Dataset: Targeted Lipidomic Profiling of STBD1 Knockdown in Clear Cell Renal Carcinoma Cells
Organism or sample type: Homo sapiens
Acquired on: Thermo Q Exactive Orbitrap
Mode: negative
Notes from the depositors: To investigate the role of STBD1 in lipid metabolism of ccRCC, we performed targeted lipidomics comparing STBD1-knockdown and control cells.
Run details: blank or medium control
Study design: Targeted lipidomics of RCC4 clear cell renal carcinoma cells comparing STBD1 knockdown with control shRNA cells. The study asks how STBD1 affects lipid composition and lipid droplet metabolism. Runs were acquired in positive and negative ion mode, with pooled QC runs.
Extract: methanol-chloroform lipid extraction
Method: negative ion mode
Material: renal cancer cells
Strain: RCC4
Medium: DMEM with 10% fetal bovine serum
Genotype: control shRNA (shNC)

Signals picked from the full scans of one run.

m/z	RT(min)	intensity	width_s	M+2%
860.4729	10.93	2.1e4	8	-
892.4880	10.93	2.0e4	8	-
281.2491	10.93	1.4e4	20	-
489.2785	10.93	1.3e4	23	-
1084.4924	10.96	1.0e5	12	22
906.5467	10.96	9.3e4	13	-
884.6390	10.96	7.6e4	18	-
1002.7110	10.96	6.8e4	7	-
1152.4788	10.96	5.5e4	15	-
782.5325	10.96	5.4e4	10	-
1078.4749	10.96	5.1e4	12	-
740.5619	10.96	4.7e4	18	-
204.9400	10.96	4.1e4	73	-
964.4939	10.96	3.8e4	13	-
1146.4628	10.96	3.0e4	12	-
421.2271	10.96	3.0e4	13	-
831.6618	10.96	2.9e4	10	-
248.7804	10.96	2.8e4	12	-
279.8568	10.96	2.8e4	93	-
1142.4509	10.96	2.7e4	13	-
805.6460	10.96	2.7e4	7	-
267.8482	10.96	2.0e4	44	-
1042.5242	10.96	1.8e4	36	-
928.4599	10.96	1.8e4	11	-
910.6170	10.96	1.7e4	18	-
868.6456	10.96	1.6e4	23	-
1288.4539	10.96	1.5e4	11	-
794.5717	10.99	7.9e4	12	-
1006.4766	10.99	7.1e4	13	61
920.6454	10.99	6.7e4	7	-
869.6487	10.99	5.8e4	7	-
1399.8041	10.99	5.5e4	7	-
1220.4667	10.99	3.6e4	13	-
378.1538	10.99	2.9e4	15	-
1033.4924	10.99	2.5e4	13	-
1101.4800	10.99	2.4e4	11	-
1032.4831	10.99	1.8e4	13	-
1210.4402	10.99	1.8e4	13	-
237.1076	10.99	1.5e4	11	-
210.0770	10.99	1.3e4	13	-
828.6484	11.01	2.5e4	7	-
780.5817	11.01	1.5e4	8	-
761.5792	11.04	3.9e4	7	-
1172.5458	11.07	1.4e4	8	-
675.5603	11.09	9.9e4	6	-
666.5288	11.09	7.9e4	6	34
843.6659	11.09	3.7e4	10	-
693.5470	11.09	3.5e4	6	-
755.5796	11.09	3.2e4	13	-
856.6078	11.09	1.5e4	16	-
532.8670	11.09	1.3e4	20	-
255.1241	11.09	1.1e4	25	-
716.5578	11.12	5.4e4	21	-
911.6552	11.12	1.9e4	21	-
892.6447	11.12	1.5e4	18	-
850.8183	11.12	1.3e4	20	-
776.8154	11.12	1.2e4	23	-
391.8973	11.12	1.2e4	21	-
248.9907	11.12	1.0e4	20	-
857.6759	11.15	2.1e4	18	-
864.5750	11.15	2.0e4	21	-
708.8277	11.15	1.8e4	24	-
784.5481	11.15	1.4e4	6	-
1265.9810	11.15	1.3e4	8	-
429.1514	11.15	1.2e4	15	-
732.5562	11.15	1.1e4	6	-
726.5362	11.17	1.1e5	7	-
609.5585	11.17	9.9e4	7	-
919.6294	11.17	6.8e4	15	-
599.5300	11.17	6.3e4	8	-
646.4792	11.17	5.6e4	7	-
648.4768	11.17	4.3e4	7	-
802.5761	11.17	4.2e4	7	-
626.5487	11.17	4.0e4	7	-
931.6780	11.17	3.7e4	7	-
723.5361	11.17	3.6e4	8	-
680.5456	11.17	3.5e4	7	-
679.5646	11.17	2.4e4	13	-
846.5648	11.17	2.3e4	18	-
820.6102	11.17	1.9e4	11	-
257.9392	11.17	1.4e4	49	-
575.8639	11.17	1.3e4	24	-
846.6251	11.20	9.2e4	16	18
1314.7538	11.20	7.8e4	7	-
688.5897	11.20	5.4e4	8	-
1236.7379	11.20	3.8e4	7	-
914.5515	11.20	2.1e4	13	-
792.8612	11.20	2.1e4	24	-
956.5245	11.20	1.6e4	12	-
589.9017	11.20	1.5e4	28	-
982.5374	11.20	1.3e4	10	-
1468.9273	11.23	9.6e4	8	45
820.5500	11.23	5.3e4	8	-
872.6392	11.23	4.8e4	13	-
888.5357	11.23	3.2e4	7	-
914.6115	11.23	1.8e4	21	-
317.8307	11.23	1.7e4	46	-
249.9641	11.23	1.4e4	20	-
341.2701	11.23	1.3e4	24	-
297.2076	11.23	1.1e4	21	-
1220.7498	11.26	4.8e4	5	-
1142.7353	11.26	3.9e4	8	-
884.6017	11.26	3.1e4	17	-
672.5719	11.26	2.5e4	7	-
910.6556	11.26	1.8e4	24	-
952.5876	11.26	1.8e4	15	-
940.6267	11.26	1.6e4	15	-
699.5904	11.26	1.5e4	7	-
576.8647	11.26	1.4e4	24	-
574.8501	11.26	1.1e4	21	-
644.8527	11.26	1.1e4	23	-
624.8672	11.26	1.1e4	21	-
1265.8476	11.28	1.1e5	7	-
870.6300	11.28	5.9e4	7	-
682.6001	11.28	3.0e4	7	-
795.6181	11.28	2.3e4	10	-
527.8721	11.28	1.3e4	21	-
638.8257	11.28	1.2e4	28	-
435.8947	11.28	1.1e4	15	-
940.5670	11.31	7.1e4	8	27
1008.5550	11.31	3.9e4	8	-
894.6604	11.31	3.3e4	26	-
862.5509	11.31	2.8e4	7	-
248.9838	11.31	2.7e4	72	-
945.6447	11.31	2.7e4	12	-
712.6110	11.31	2.5e4	7	-
1076.5415	11.31	2.3e4	10	-
702.5820	11.31	2.3e4	7	-
930.5380	11.31	1.9e4	7	-
205.8395	11.31	1.8e4	95	-
434.8628	11.31	1.4e4	26	-
766.5775	11.31	1.0e4	26	-
820.5885	11.34	2.4e4	10	-
1144.5248	11.34	1.3e4	10	-
672.8604	11.34	1.0e4	29	-
1064.5626	11.37	1.7e4	18	-
390.9022	11.37	1.4e4	24	-
375.8783	11.37	1.4e4	23	-
716.8431	11.37	1.1e4	21	-
780.5923	11.40	6.0e4	20	48
908.6453	11.40	5.8e4	7	-
928.5878	11.40	5.1e4	18	24
996.5760	11.40	3.1e4	13	-
325.8627	11.40	2.9e4	34	-
857.6453	11.40	2.6e4	7	-
855.6760	11.40	2.5e4	10	-
648.8549	11.40	1.5e4	26	-
605.8889	11.40	1.1e4	28	-
1178.7799	11.42	8.3e4	8	-
770.5324	11.42	6.9e4	10	-
862.6554	11.42	6.7e4	7	-
838.5201	11.42	3.9e4	8	-
876.5869	11.42	2.5e4	18	68
1090.5785	11.42	2.3e4	16	-
850.5715	11.42	1.9e4	18	-
944.5734	11.42	1.7e4	23	-
272.2315	11.42	1.3e4	57	-
438.8747	11.42	1.1e4	26	-
784.5870	11.45	7.3e4	8	-
814.6425	11.45	6.7e4	7	-
846.6719	11.45	4.7e4	7	-
1022.5909	11.45	4.0e4	15	-
829.6062	11.45	3.1e4	5	-
826.5608	11.45	2.6e4	8	-
1012.5598	11.45	1.8e4	13	-
958.5404	11.45	1.7e4	7	-
828.4894	11.45	1.5e4	8	-
1158.5655	11.45	1.4e4	15	-
918.5600	11.45	1.4e4	12	-
1265.9839	11.45	1.0e4	10	-
796.5867	11.48	7.8e4	11	-
954.6021	11.48	7.1e4	18	-
854.6734	11.48	4.6e4	18	-
910.5274	11.48	2.3e4	11	-
852.5731	11.48	2.2e4	13	-
1210.6555	11.48	2.2e4	7	-
895.6640	11.48	2.0e4	26	-
1272.4621	11.48	1.8e4	10	-
1130.4691	11.48	1.7e4	11	-
299.9195	11.48	1.5e4	34	-
1194.4432	11.48	1.5e4	8	-
239.0925	11.48	1.3e4	46	-
512.1671	11.48	1.2e4	42	-
207.0661	11.48	1.2e4	54	-
786.5195	11.51	1.2e5	11	36
854.5069	11.51	9.1e4	10	46
1074.6844	11.51	5.9e4	7	63
1033.7164	11.51	5.3e4	7	-
926.5065	11.51	5.2e4	10	-
874.5960	11.51	4.9e4	8	-
858.5185	11.51	4.4e4	11	-
881.5258	11.51	3.7e4	8	-
1126.4569	11.51	2.9e4	10	-
1058.4676	11.51	2.9e4	11	-
1204.4735	11.51	2.5e4	10	-
1143.6742	11.51	2.0e4	8	-
890.5520	11.51	1.8e4	24	-
248.7740	11.51	1.8e4	6	-
1465.9700	11.51	1.7e4	44	-
249.1744	11.51	1.5e4	6	-
359.2082	11.51	1.5e4	13	-
912.4642	11.51	1.3e4	8	-
248.9551	11.51	1.1e4	13	-
1068.4961	11.53	8.7e4	10	-
922.4948	11.53	6.9e4	10	51
778.5762	11.53	6.3e4	8	-
982.6812	11.53	5.9e4	6	-
944.7059	11.53	5.8e4	6	-
813.5395	11.53	4.9e4	11	-
990.4820	11.53	4.6e4	11	50
994.4928	11.53	4.1e4	8	-
1136.4839	11.53	3.8e4	11	-
1062.4812	11.53	3.8e4	8	-
1048.6695	11.53	2.8e4	6	-
822.6027	11.53	2.4e4	8	-
848.5152	11.53	2.3e4	6	-
360.6699	11.53	1.9e4	6	-
1198.4527	11.53	1.6e4	8	-
842.5403	11.53	1.4e4	11	-
946.5743	11.53	1.4e4	13	-
1055.4633	11.53	1.3e4	8	-
257.1395	11.53	1.3e4	54	-
227.8942	11.53	1.2e4	24	-
313.2023	11.53	1.2e4	28	-
299.9609	11.53	1.1e4	33	-
1126.6853	11.56	5.7e4	6	-
491.3602	11.56	1.5e4	16	-
271.1554	11.56	1.1e4	15	-
473.2831	11.58	1.0e5	19	-
225.9600	11.58	1.1e4	10	-
489.2785	11.58	1.1e4	16	-
656.5163	11.61	1.1e5	8	-
772.5481	11.61	6.0e4	10	-
647.4847	11.61	6.0e4	8	-
1248.7820	11.61	4.2e4	7	-
840.5356	11.61	3.1e4	8	-
1171.7686	11.61	2.3e4	7	-
241.9464	11.61	1.8e4	31	-
1119.5971	11.61	1.7e4	11	-
220.1466	11.61	1.2e4	23	-
891.5560	11.61	1.1e4	10	-
993.6509	11.64	1.1e5	13	21
870.6243	11.64	8.4e4	15	-
1061.6387	11.64	7.2e4	10	-
756.5903	11.64	4.1e4	26	-
983.6221	11.64	3.7e4	11	-
797.6538	11.64	3.6e4	8	-
1129.6258	11.64	3.3e4	11	-
848.6510	11.64	2.7e4	11	-
1197.6138	11.64	2.1e4	15	-
917.6352	11.64	1.9e4	10	-
874.6666	11.64	1.6e4	8	-
307.8520	11.64	1.4e4	16	-
1052.6128	11.64	1.4e4	13	-
328.1690	11.64	1.3e4	15	-
457.3179	11.64	1.2e4	15	-
269.1397	11.64	1.2e4	39	-
1154.7786	11.67	5.7e4	7	-
673.5007	11.67	4.6e4	8	37
822.5640	11.67	3.2e4	24	-
511.8534	11.67	1.7e4	27	-
289.8859	11.67	1.5e4	54	-
433.8747	11.67	1.3e4	15	-
866.5506	11.69	9.4e4	11	16
682.5319	11.69	5.8e4	8	-
934.5374	11.69	5.6e4	13	22
788.5423	11.69	4.7e4	15	-
1002.5205	11.69	3.1e4	19	-
1070.5096	11.69	2.7e4	18	-
856.5233	11.69	2.3e4	8	-
992.4956	11.69	1.9e4	6	-
379.2690	11.69	1.5e4	104	-
1265.6020	11.69	1.4e4	11	-
313.2025	11.69	1.4e4	13	-
823.7663	11.69	1.2e4	55	-
1060.4757	11.69	1.1e4	11	-
925.5130	11.69	1.1e4	8	-
1103.6100	11.69	1.0e4	6	-
899.6482	11.72	7.0e4	11	-
1035.6226	11.72	2.5e4	10	-
231.9175	11.72	2.2e4	86	-
207.8365	11.72	1.9e4	54	-
365.8880	11.72	1.8e4	16	-
815.5534	11.72	1.6e4	6	-
709.5444	11.75	8.0e4	8	-
928.6271	11.75	6.3e4	16	22
967.6358	11.75	3.3e4	11	-
699.5159	11.75	1.9e4	15	-
1132.5901	11.75	1.4e4	11	-
889.6199	11.75	1.2e4	8	-
842.6738	11.77	7.5e4	8	-
996.6137	11.77	3.3e4	21	-
1064.6027	11.77	1.9e4	10	-
708.5473	11.77	1.8e4	6	-
887.6591	11.80	7.6e4	18	-
1166.7792	11.80	3.2e4	6	-
954.6433	11.80	3.2e4	19	-
257.8194	11.80	1.9e4	70	-
317.8307	11.80	1.6e4	13	-
858.6262	11.80	1.3e4	16	-
986.5845	11.80	1.1e4	8	-
769.6248	11.83	4.3e4	8	-
1022.6338	11.83	1.6e4	6	-
686.5871	11.85	1.9e4	7	-
375.8781	11.85	1.3e4	18	-
726.6263	11.88	1.1e5	6	-
716.5973	11.88	9.7e4	6	-
778.5666	11.88	7.5e4	8	-
1008.7134	11.88	7.2e4	6	-
888.6610	11.88	2.9e4	20	-
850.6111	11.88	1.6e4	13	-
712.8393	11.88	1.3e4	24	-
343.2495	11.88	1.2e4	15	-
227.1287	11.91	3.9e4	24	-
453.9267	11.91	3.4e4	15	-
786.8440	11.91	3.1e4	65	-
215.0923	11.91	2.8e4	16	-
265.9509	11.91	2.2e4	21	-
390.9023	11.91	2.1e4	13	-
463.8965	11.91	2.0e4	16	-
459.8847	11.91	1.8e4	23	-
341.2700	11.91	1.8e4	21	-
589.9024	11.91	1.8e4	18	-
594.8418	11.91	1.7e4	26	-
576.8652	11.91	1.7e4	39	-
206.9422	11.91	1.7e4	52	-
370.8870	11.91	1.7e4	16	-
219.0872	11.91	1.6e4	91	-
251.0925	11.91	1.6e4	20	-
438.8746	11.91	1.3e4	39	-
289.1296	11.91	1.2e4	63	-
980.6176	11.94	1.0e5	6	-
746.5703	11.94	9.2e4	8	-
893.6830	11.94	8.8e4	6	-
954.5980	11.94	6.6e4	10	-
953.5899	11.94	6.3e4	6	-
1060.7133	11.94	6.0e4	7	-
1059.6396	11.94	5.4e4	6	-
1058.6353	11.94	4.6e4	6	-
943.5615	11.94	4.6e4	6	44
1021.5774	11.94	4.4e4	6	-
984.6294	11.94	4.1e4	8	-
706.5603	11.94	3.3e4	6	-
254.9170	11.94	3.1e4	16	-
323.9096	11.94	2.3e4	24	-
454.9277	11.94	2.2e4	15	-
487.3224	11.94	2.2e4	11	-
508.8771	11.94	2.1e4	21	-
502.1386	11.94	2.1e4	26	-
228.1604	11.94	1.9e4	28	-
485.3488	11.94	1.9e4	47	-
232.9144	11.94	1.8e4	7	-
270.2157	11.94	1.7e4	21	-
474.3100	11.94	1.6e4	28	-
359.2079	11.94	1.5e4	23	-
214.1447	11.94	1.3e4	50	-
248.9557	11.94	1.3e4	31	-
382.2839	11.94	1.2e4	26	-
908.5607	11.96	5.4e4	15	-
367.2647	11.96	4.1e4	64	-
226.9660	11.96	3.6e4	10	-
317.9515	11.96	3.0e4	12	-
471.3331	11.96	2.5e4	23	-
440.8896	11.96	2.4e4	13	-
249.9640	11.96	2.3e4	13	-
205.9880	11.96	1.7e4	64	-
299.0023	11.96	1.6e4	11	-
716.8427	11.96	1.6e4	60	-
303.1454	11.96	1.5e4	26	-
395.9088	11.96	1.5e4	16	-
281.2125	11.96	1.4e4	68	-
332.9226	11.96	1.4e4	75	-
394.8915	11.96	1.3e4	70	-
327.2543	11.96	1.1e4	13	-
840.5741	11.99	1.2e5	11	-
866.5898	11.99	1.0e5	15	-
782.6529	11.99	1.0e5	7	-
742.5765	11.99	5.8e4	11	-
934.5780	11.99	4.3e4	20	-
940.6426	11.99	3.7e4	7	-
1002.5655	11.99	3.2e4	16	-
700.6102	11.99	2.5e4	6	-
1044.5359	11.99	2.5e4	10	-
673.8765	11.99	1.7e4	18	-
1265.9833	11.99	1.6e4	21	-
860.8485	11.99	1.5e4	16	-
724.5259	12.02	8.8e4	8	108
848.6175	12.02	4.8e4	8	-
780.5945	12.02	3.4e4	13	-
912.6716	12.02	3.2e4	21	-
977.5520	12.02	2.2e4	13	-
375.8784	12.02	2.2e4	10	-
325.8627	12.02	1.9e4	59	-
1070.5533	12.02	1.6e4	16	-
927.6791	12.05	8.5e4	11	18
995.6646	12.05	3.4e4	13	-
880.6900	12.05	3.2e4	8	-
870.6608	12.05	2.4e4	8	-
579.8414	12.05	1.1e4	13	-
656.5579	12.07	9.2e4	7	-
